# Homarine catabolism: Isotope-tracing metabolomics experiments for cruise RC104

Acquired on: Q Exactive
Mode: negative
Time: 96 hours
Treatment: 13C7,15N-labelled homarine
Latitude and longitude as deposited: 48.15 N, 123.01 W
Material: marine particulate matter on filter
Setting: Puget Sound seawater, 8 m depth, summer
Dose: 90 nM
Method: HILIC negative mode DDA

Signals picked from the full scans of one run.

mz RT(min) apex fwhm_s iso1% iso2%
105.9881 0.06 2.2e5 6 - -
209.9483 0.06 2.0e5 7 - -
61.9870 0.13 3.7e6 30 - -
82.9528 0.15 2.9e6 81 - -
84.9498 0.19 1.1e6 79 - -
61.9951 0.21 1.8e6 31 - -
61.0007 0.21 1.2e5 8 - -
167.9307 0.25 2.0e5 66 - -
214.0808 0.25 1.4e5 13 - -
120.0554 0.27 1.6e5 30 - -
105.0445 0.30 1.3e5 40 - -
61.0005 0.39 1.2e5 9 - -
61.9952 0.53 1.6e6 5 - -
61.0007 0.62 1.3e5 26 - -
61.9952 0.64 1.7e6 5 - -
100.9843 0.79 1.8e5 48 - -
100.9843 1.01 2.0e5 42 - -
214.0807 1.03 1.3e5 8 - -
122.9663 1.03 1.1e5 87 - -
65.0132 1.10 1.4e5 6 - -
82.0397 1.12 2.9e5 6 - -
92.0241 1.12 1.5e5 13 - -
214.0806 1.12 1.4e5 22 - -
61.9870 1.14 6.4e6 5 - -
107.0350 1.14 9.2e5 13 4 -
121.0507 1.14 4.0e5 5 - -
122.0347 1.14 1.9e5 5 - -
163.0615 1.14 1.8e5 6 - -
133.0507 1.14 1.6e5 13 - -
134.0347 1.14 1.6e5 14 - -
136.0504 1.14 1.5e5 14 - -
131.0351 1.14 1.5e5 13 - -
148.0505 1.14 1.5e5 10 - -
124.0504 1.14 1.2e5 12 - -
130.0398 1.14 1.1e5 18 - -
61.0004 1.18 1.2e5 5 - -
61.9870 1.25 1.7e6 37 - -
61.0007 1.40 1.5e5 26 - -
333.2068 1.51 1.7e5 21 26 -
61.9953 1.53 1.6e6 5 - -
263.1649 1.53 2.5e5 16 23 -
223.0193 1.53 2.4e5 11 - -
206.0776 1.60 7.5e5 15 20 -
305.1755 1.60 1.9e5 22 18 -
307.1912 1.60 1.4e5 26 - -
347.1860 1.60 1.2e5 26 25 -
61.9952 1.62 1.8e6 5 - -
349.2016 1.62 1.8e5 25 26 -
214.0809 1.62 1.5e5 21 - -
279.1598 1.64 2.7e5 31 23 -
100.9843 1.66 1.7e5 223 - -
61.0004 1.66 1.2e5 20 - -
143.1066 1.73 1.3e5 21 - -
214.0789 1.73 1.3e5 38 - -
295.1547 1.78 1.5e5 28 17 -
193.0697 1.80 4.3e5 16 20 -
223.1333 1.80 1.6e5 13 14 -
351.2172 1.83 6.8e5 21 22 3
192.0618 1.90 1.8e5 14 18 -
185.0268 1.92 3.8e6 20 8 4
61.9870 1.92 2.6e6 7 - -
61.9951 1.92 1.8e6 22 - -
61.0006 1.92 1.4e5 15 - -
62.9960 1.94 1.7e6 134 - -
207.0114 1.94 6.6e5 22 10 6
137.0596 1.94 1.2e5 16 - -
325.2016 1.97 2.2e5 17 22 -
323.1860 1.97 2.1e5 20 19 -
365.1964 1.97 1.3e5 39 - -
228.0908 1.99 1.5e5 14 25 -
214.0809 1.99 1.4e5 37 - -
81.0445 2.04 3.8e5 379 - -
125.0595 2.11 1.5e5 14 - -
197.1175 2.13 2.1e5 11 13 -
180.0617 2.13 1.5e5 11 17 -
171.1017 2.15 1.2e5 31 - -
115.0752 2.22 7.0e5 11 5 -
301.2017 2.22 2.2e5 11 15 -
171.0112 2.22 2.1e5 13 - -
299.1861 2.26 2.0e5 11 16 -
91.0207 2.29 1.1e6 16 - -
367.2121 2.29 2.0e5 19 - -
179.0539 2.31 6.4e5 9 17 -
61.0006 2.31 1.3e5 20 - -
183.1018 2.33 6.7e5 7 8 -
61.9951 2.35 1.8e6 15 - -
215.0828 2.35 1.2e6 7 22 -
297.1704 2.35 8.5e5 7 15 -
193.0862 2.35 5.4e5 5 11 -
131.0702 2.35 2.8e5 7 - -
181.0861 2.35 2.1e5 7 - -
161.0809 2.35 1.5e5 8 8 -
431.1740 2.35 1.4e5 7 - -
135.0440 2.35 1.2e5 7 - -
155.0703 2.38 2.1e6 5 8 -
261.1340 2.38 2.4e5 4 - -
169.0860 2.38 2.1e5 11 12 -
497.1694 2.38 2.1e5 5 19 -
391.1606 2.38 1.6e5 5 25 -
383.2071 2.38 1.5e5 5 26 -
